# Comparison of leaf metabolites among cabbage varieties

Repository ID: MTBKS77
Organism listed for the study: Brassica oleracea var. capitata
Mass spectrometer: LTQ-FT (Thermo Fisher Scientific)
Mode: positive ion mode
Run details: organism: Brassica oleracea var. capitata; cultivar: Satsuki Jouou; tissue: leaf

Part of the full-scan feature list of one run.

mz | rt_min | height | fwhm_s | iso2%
377.032 | 51.77 | 1.8e4 | 148 | -
843.657 | 51.77 | 9.2e3 | 11 | -
1118.765 | 51.77 | 8.2e3 | 24 | -
726.344 | 51.79 | 2.2e4 | 20 | -
1495.735 | 51.79 | 2.1e4 | 69 | -
539.601 | 51.79 | 1.6e4 | 21 | -
640.287 | 51.79 | 1.1e4 | 12 | -
1140.739 | 51.79 | 1.0e4 | 15 | -
926.270 | 51.79 | 9.4e3 | 13 | -
271.188 | 51.79 | 9.0e3 | 10 | -
611.263 | 51.79 | 9.0e3 | 7 | -
609.238 | 51.82 | 1.6e4 | 40 | -
780.527 | 51.82 | 1.6e4 | 8 | -
235.186 | 51.82 | 1.3e4 | 38 | -
1124.797 | 51.82 | 1.1e4 | 37 | -
309.997 | 51.85 | 3.8e4 | 45 | -
392.287 | 51.85 | 3.5e4 | 11 | -
235.174 | 51.85 | 1.8e4 | 36 | -
842.697 | 51.85 | 1.3e4 | 11 | -
1019.752 | 51.85 | 1.2e4 | 25 | -
1102.638 | 51.85 | 8.3e3 | 17 | -
999.558 | 51.87 | 2.9e4 | 28 | -
1372.380 | 51.87 | 1.4e4 | 43 | -
376.051 | 51.87 | 9.6e3 | 71 | -
495.094 | 51.87 | 6.8e3 | 16 | -
998.289 | 51.90 | 1.4e4 | 28 | -
1089.517 | 51.90 | 1.1e4 | 18 | -
811.375 | 51.90 | 1.0e4 | 105 | -
1126.621 | 51.90 | 8.5e3 | 18 | -
644.591 | 51.90 | 6.8e3 | 10 | -
556.173 | 51.93 | 1.3e4 | 39 | -
539.623 | 51.93 | 1.3e4 | 8 | -
526.431 | 51.96 | 2.2e4 | 58 | -
609.269 | 51.96 | 2.2e4 | 13 | -
1000.563 | 51.96 | 2.2e4 | 23 | -
957.575 | 51.96 | 1.0e4 | 20 | -
1118.795 | 51.96 | 7.7e3 | 17 | -
309.997 | 51.98 | 3.3e4 | 18 | -
1280.218 | 51.98 | 2.0e4 | 25 | -
777.552 | 51.98 | 1.5e4 | 44 | -
